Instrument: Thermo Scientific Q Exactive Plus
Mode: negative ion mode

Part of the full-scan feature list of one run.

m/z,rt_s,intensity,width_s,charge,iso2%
321.038,551,1.2e5,3,1,-
507.109,551,9.9e4,3,1,-
159.103,552,2.4e5,4,1,-
89.025,553,1.1e6,11,-,-
395.211,553,1.2e5,3,1,-
971.565,553,1.1e5,3,1,16
227.035,553,1.3e5,4,1,-
503.280,554,2.3e5,2,1,-
531.209,554,1.8e5,4,1,-
607.261,554,1.0e6,3,1,7
281.103,554,4.8e5,4,1,-
101.981,554,1.2e5,47,-,-
624.251,554,1.1e5,4,1,-
129.976,554,9.7e4,116,-,-
464.099,555,1.3e5,4,1,-
350.013,555,1.2e5,6,1,-
445.191,555,6.0e5,4,1,3
427.180,555,2.9e5,3,1,-
160.842,556,1.4e5,43,-,-
727.377,556,1.2e5,9,1,14
431.211,556,7.1e5,3,1,3
393.196,556,1.6e5,3,1,-
373.130,557,5.1e5,3,1,-
364.141,557,3.3e5,4,1,-
347.151,557,2.7e5,4,1,-
386.161,557,1.2e5,4,1,-
533.280,557,1.0e5,3,1,-
345.229,557,9.6e4,7,1,-
500.269,558,8.3e5,3,1,3
621.241,558,1.0e5,7,1,-
324.621,559,2.3e5,3,2,-
186.056,559,1.6e5,4,1,-
294.113,559,1.6e5,3,2,-
375.146,560,2.6e5,3,1,-
1015.594,560,1.1e5,3,1,17
605.282,561,3.0e5,3,1,6
316.135,562,1.6e5,29,2,-
255.067,562,1.0e5,3,1,-
146.966,563,6.2e5,7,-,-
285.041,563,2.0e5,4,1,-
411.185,564,1.2e5,4,1,-
651.287,564,1.0e6,3,-,-
575.235,564,1.6e5,3,1,-
668.278,564,1.1e5,3,1,-
619.314,564,1.0e5,4,1,-
494.313,564,9.8e4,3,1,-
431.211,565,4.1e5,3,1,4
587.288,565,2.4e5,3,1,-
221.082,565,2.9e5,4,1,-
568.295,565,1.9e5,4,1,6
177.092,565,1.0e5,4,1,-
487.238,566,1.2e5,3,1,-
385.093,566,1.1e5,3,1,-
263.129,566,9.9e4,3,1,-
445.190,566,7.0e5,3,1,4
1059.621,566,1.1e5,3,1,20
393.196,567,3.0e5,4,1,4
540.264,567,1.3e5,3,1,-
665.267,568,9.4e4,7,1,-
510.290,568,1.0e5,3,1,-
283.061,568,4.2e5,3,1,-
674.281,568,1.8e5,7,-,-
429.196,569,6.3e5,4,1,-
625.280,569,2.5e5,5,1,37
674.320,569,2.5e5,5,1,13
611.285,570,5.7e5,6,1,9
381.229,570,9.8e4,3,1,-
201.114,570,1.1e6,4,1,-
649.308,570,3.3e5,3,1,7
657.291,570,2.8e5,5,1,6
689.228,570,1.8e5,5,1,22
131.071,570,1.7e5,41,-,-
764.374,570,1.3e5,6,1,15
467.266,570,1.2e5,4,1,-
512.269,571,1.1e6,3,1,4
695.314,573,1.1e6,3,1,9
522.308,573,1.3e5,3,1,-
712.304,573,1.1e5,3,1,-
1103.629,573,1.1e5,3,1,22
89.025,573,1.1e6,9,-,-
619.262,573,1.6e5,5,1,-
453.286,575,8.6e5,3,1,4
146.966,575,6.5e5,3,-,-
530.280,576,1.3e5,3,1,-
431.212,577,2.3e5,5,1,5
498.290,577,2.1e5,3,1,-
499.328,578,2.8e5,3,1,4
301.036,578,1.9e5,3,1,-
529.339,578,9.5e4,4,1,-
429.196,578,9.9e5,3,1,3
428.212,578,3.4e5,4,1,-
693.335,578,2.5e5,3,1,7
413.255,579,2.4e5,3,1,-
1147.656,579,1.0e5,3,1,18
582.275,579,4.2e5,3,1,7
413.201,580,2.6e5,4,1,-
739.340,581,8.9e5,3,1,10
313.109,581,4.0e5,3,1,-
376.104,581,1.4e5,5,1,-
536.324,581,5.2e5,3,1,6
515.269,582,3.6e5,3,1,-
663.288,582,1.3e5,3,1,-
369.175,583,1.5e5,4,1,-
301.203,583,1.0e5,5,1,-
89.025,583,1.0e6,5,-,-
508.329,583,1.5e5,3,1,-
422.186,583,1.2e5,4,1,-
214.880,584,2.0e5,35,-,-
359.114,584,1.2e5,4,1,-
527.323,584,1.2e5,4,1,-
737.361,586,1.9e5,3,1,9
485.222,586,1.0e5,4,-,-
385.169,586,9.4e4,3,1,-
435.167,586,2.3e5,3,1,-
528.345,586,1.2e5,3,1,-
146.966,586,8.5e5,6,-,-
149.061,586,3.0e5,5,1,-
491.287,586,1.1e5,9,1,-
273.171,586,1.0e5,5,1,-
334.002,587,1.0e5,5,1,13
89.025,588,1.0e6,4,-,-
513.344,588,2.2e5,3,1,-
569.334,588,1.2e5,3,1,-
783.389,588,8.4e5,3,1,10
101.981,588,1.8e5,34,-,-
800.380,588,1.1e5,3,1,-
269.140,589,1.3e5,6,1,-
362.165,589,1.3e5,4,1,-
445.191,590,4.7e5,5,1,3
452.302,590,3.3e5,3,1,-
499.328,590,1.5e5,3,1,-
464.302,590,1.5e5,3,-,-
707.314,590,1.1e5,4,1,-
277.109,590,9.8e4,4,1,-
545.280,590,2.7e5,3,1,-
129.976,590,1.0e5,35,-,-
413.255,591,7.3e5,3,1,4
466.199,591,1.7e5,3,1,-
781.410,593,1.6e5,3,1,-
541.296,593,1.0e5,3,1,-
442.191,593,6.2e5,3,1,-
478.318,593,2.6e5,3,1,-
423.276,594,1.1e6,3,1,4
491.263,594,1.2e5,3,1,-
486.271,594,9.8e4,3,1,14
146.966,595,6.1e5,8,-,-
519.381,595,3.1e5,3,1,7
413.165,595,1.8e5,3,1,-
827.417,595,7.4e5,3,1,12
190.929,595,4.5e5,37,-,-
468.215,595,2.7e5,3,1,5
359.172,595,2.3e5,4,1,9
207.919,595,1.0e5,34,-,-
241.899,595,9.9e4,33,-,-
146.939,596,2.8e5,37,-,-
569.334,596,1.4e5,3,1,-
433.151,597,1.8e5,4,1,-
249.114,598,1.5e5,3,1,-
544.340,598,4.8e5,3,1,6
651.387,599,3.3e5,4,1,10
521.360,599,1.9e5,3,1,-
412.180,599,4.3e5,4,1,5
825.437,599,1.5e5,3,1,-
405.156,599,1.2e5,4,1,-
451.271,600,3.8e5,3,1,-
443.175,600,4.5e5,4,1,-
427.180,600,2.8e5,4,1,-
565.323,600,1.6e5,5,1,-
466.199,600,1.4e5,4,1,-
223.098,601,6.2e5,3,1,-
179.108,601,3.3e5,3,1,-
411.239,601,2.9e5,3,1,-
871.469,602,6.3e5,4,1,12
397.169,602,4.2e5,4,1,3
415.216,602,4.1e5,3,1,4
513.344,602,3.0e5,6,1,6
329.031,602,2.5e5,4,1,-
315.161,602,1.8e5,4,1,-
535.376,604,5.0e5,2,1,6
468.215,604,2.4e5,3,1,-
431.212,604,2.0e5,3,1,-
553.339,604,1.1e5,3,1,-
469.281,605,1.2e6,3,-,-
423.276,605,5.0e5,3,1,5
869.490,605,1.5e5,3,1,-
481.318,605,1.1e5,5,1,-
557.291,606,2.8e5,3,1,-
543.255,606,1.1e5,8,-,-
831.588,607,1.1e5,3,1,-
429.195,607,4.2e5,4,1,-
553.211,607,2.1e5,5,1,25
932.488,607,1.4e5,3,1,-
492.259,608,1.0e6,4,1,4
915.498,608,5.6e5,3,1,13
610.360,608,2.1e5,3,1,-
507.206,608,2.0e5,5,1,-
84.009,608,1.9e5,6,-,-
491.287,608,1.5e5,9,-,-
407.551,608,9.8e4,4,-,-
90.733,608,5.4e5,3,-,-
568.295,608,2.8e5,5,1,-
505.258,608,2.4e5,3,1,-
101.821,608,2.1e5,3,-,-
90.731,608,2.0e5,3,-,-
868.530,608,1.7e5,3,1,28
84.008,608,1.6e5,4,-,-
90.844,608,1.6e5,3,-,-
515.268,608,1.5e5,3,1,-
552.203,608,1.5e5,5,-,-
113.323,608,1.2e5,4,-,-
90.620,609,4.0e5,3,-,-
536.323,609,2.5e5,3,1,-
521.274,609,2.0e5,3,-,-
497.312,609,1.9e5,6,1,-
473.222,609,1.3e5,3,-,-
465.239,609,1.2e5,4,1,36
450.298,609,1.0e5,6,-,-
146.966,609,1.1e6,13,-,-
257.082,609,1.0e6,3,1,-
91.004,609,2.3e5,242,-,-
514.279,609,2.0e5,5,-,-
409.191,609,1.7e5,7,1,50
529.284,610,1.9e5,7,1,-
504.293,610,1.1e5,4,1,-
839.441,610,1.0e5,4,1,-
281.089,611,3.0e5,4,-,-
478.318,611,2.7e5,3,1,-
225.114,611,2.2e5,4,1,-
411.239,611,1.1e6,3,1,4
521.360,611,3.3e5,3,1,-
428.229,611,1.9e5,3,1,-
913.519,611,1.1e5,3,1,-
450.250,611,1.0e5,3,1,-
509.270,612,5.2e5,3,1,4
179.108,612,1.7e5,4,1,-
403.140,612,1.3e5,4,1,-
563.382,612,1.0e5,3,1,-
385.187,612,9.8e4,6,1,-
959.509,613,4.9e5,3,1,17
315.161,613,2.6e5,3,1,-
381.229,615,7.2e5,4,1,3
427.180,615,3.7e5,4,1,3
373.187,615,3.2e5,4,1,-
513.344,615,1.7e5,6,1,7
501.211,616,1.1e5,3,1,-
511.328,617,1.8e5,4,1,-
1003.537,618,4.1e5,3,1,16
421.260,619,4.1e5,4,1,-
467.265,619,3.2e5,5,1,-
485.186,619,2.1e5,4,1,-
163.040,619,1.1e5,5,1,-
450.298,619,1.6e5,4,1,-
539.323,619,1.2e5,4,1,-
569.316,620,1.7e5,4,1,6
535.376,621,1.4e5,3,1,-
478.318,621,9.9e4,3,1,-
146.966,622,5.3e5,2,-,-
345.229,622,1.1e5,4,1,-
293.104,623,1.9e5,4,1,-
1047.565,624,3.5e5,3,1,19
89.025,624,1.1e6,15,-,-
506.349,624,7.9e5,3,1,6
146.966,624,5.7e5,6,-,-
624.339,624,4.7e5,3,1,7
381.229,625,4.2e5,4,1,-
531.301,625,1.3e5,5,1,16
251.129,626,3.8e5,4,1,-
582.275,626,1.8e5,4,1,-
397.206,626,1.2e5,5,1,-
225.114,626,1.0e6,4,1,-
279.161,626,3.0e5,3,1,-
497.313,627,2.2e5,4,1,-
537.392,628,1.2e5,3,1,-
1091.572,628,2.7e5,3,1,20
285.114,628,1.7e5,3,1,-
429.196,628,1.1e5,4,1,-
343.213,628,9.7e4,4,1,-
413.201,629,7.8e5,8,1,4
426.196,630,1.1e6,4,1,4
607.315,630,3.6e5,8,1,8
534.308,631,2.1e5,4,1,-
498.290,631,1.2e5,4,1,-
421.260,632,1.0e5,5,1,-
423.276,632,1.2e5,4,1,-
146.966,632,5.4e5,5,-,-
411.185,632,2.5e5,4,1,-
1135.599,633,2.3e5,3,1,23
529.339,633,1.5e5,3,1,-
453.287,634,8.2e5,3,1,5
415.217,634,3.2e5,4,1,4
146.966,635,8.2e5,3,-,-
513.290,635,1.8e5,5,-,-
811.561,635,3.4e5,2,1,18
473.253,635,2.6e5,4,1,-
551.196,635,9.8e4,3,1,-
485.222,637,6.8e5,4,1,-
271.062,637,5.0e5,4,1,-
397.170,637,1.9e5,4,1,-
617.301,637,1.6e5,3,1,-
271.156,637,1.1e5,4,1,-
1179.626,637,1.8e5,3,1,18
497.313,637,1.3e5,4,1,-
313.203,638,1.2e5,3,1,-
531.300,639,5.1e5,3,1,4
101.981,639,2.4e5,41,-,-
441.204,639,1.6e5,3,1,-
129.976,639,1.2e5,55,-,-
395.198,639,9.7e4,3,1,-
379.213,640,9.9e5,3,1,3
480.215,640,1.2e5,6,1,-
456.261,640,1.2e5,4,1,-
393.265,640,1.7e5,3,1,-
1091.572,640,1.1e5,5,1,18
178.978,640,1.1e5,55,-,-
146.966,641,9.8e5,6,-,-
485.186,641,6.9e5,3,1,4
539.099,641,2.7e5,3,1,7
332.042,641,1.4e5,4,1,-
387.203,641,6.5e5,3,1,3
337.033,641,3.4e5,4,1,-
313.145,641,2.1e5,3,1,-
354.062,641,1.6e5,4,1,-
482.230,642,2.6e5,7,1,10
257.167,642,1.0e5,4,1,-
529.285,642,3.1e5,5,1,-
599.252,642,1.7e5,3,1,-
215.129,643,4.6e5,3,1,-
745.366,643,1.6e5,3,1,11
513.344,643,3.5e5,3,1,6
357.087,643,1.3e5,4,1,-
371.118,644,1.3e5,5,1,-
313.120,644,1.3e5,4,1,-
453.287,645,2.7e5,5,1,-
441.204,645,1.3e5,3,-,-
541.249,645,1.2e5,4,1,-
427.180,645,1.0e5,4,1,-
607.315,646,5.6e5,4,1,8
327.218,646,1.8e5,9,1,-
423.276,648,4.0e5,4,1,-
499.328,648,2.3e5,4,1,-
153.129,648,1.3e5,4,1,-
483.333,648,4.2e5,3,1,6
367.159,649,4.4e5,4,1,3
357.135,649,1.3e5,4,1,-
505.329,649,1.3e5,4,1,-
405.265,649,1.9e5,4,1,-
359.256,649,1.4e5,3,1,-
187.861,650,4.0e5,23,-,-
496.274,650,4.0e5,3,1,-
415.144,650,3.4e5,4,1,5
241.899,650,1.0e5,12,-,-
467.212,651,3.7e5,5,1,-
395.165,651,1.4e5,3,-,-
257.166,651,1.3e5,4,1,-
449.255,651,1.3e5,4,1,-
556.257,651,1.2e5,4,1,-
493.225,651,9.1e5,4,1,3
943.529,651,3.2e5,3,1,19
556.220,651,3.1e5,4,1,-
214.880,651,3.0e5,8,-,-
189.858,651,2.5e5,43,-,-
160.842,651,2.0e5,56,-,-
285.041,651,1.9e5,4,1,-
571.168,651,1.3e5,3,1,24
965.512,651,1.1e5,3,1,-
578.241,651,1.1e5,4,1,-
487.237,652,4.0e5,4,1,-
572.326,652,2.0e5,4,1,-
162.839,652,1.9e5,58,-,-
413.202,652,1.5e5,3,1,-
499.328,652,2.9e5,3,1,-
379.213,652,2.4e5,3,1,-
519.345,652,2.4e5,3,1,-
399.185,652,1.6e5,4,1,-
311.094,653,1.6e5,4,1,-
329.067,653,1.4e5,3,1,-
248.098,654,6.6e5,3,1,5
293.140,654,2.5e5,4,1,-
527.269,655,2.7e5,6,1,-
415.217,655,8.2e5,3,1,4
481.318,655,2.0e5,3,1,-
564.366,655,1.3e5,3,1,-
475.268,656,1.2e5,3,1,-
146.966,656,6.7e5,7,-,-
423.276,656,5.0e5,3,1,-
449.056,656,1.2e5,4,1,-
345.229,657,1.0e6,3,1,3
511.286,657,3.6e5,3,1,-
315.136,657,1.6e5,3,-,-
587.288,658,3.7e5,3,1,-
535.340,658,7.0e5,3,1,8
485.222,658,1.2e5,7,1,-
511.328,659,1.6e5,5,1,-
401.088,659,1.0e5,3,1,-
517.285,659,2.7e5,3,1,-
513.344,659,1.3e5,3,1,-
487.286,660,1.1e5,3,1,-
553.321,661,6.4e5,4,1,5
391.250,661,4.2e5,4,1,-
515.269,661,1.7e5,3,1,-
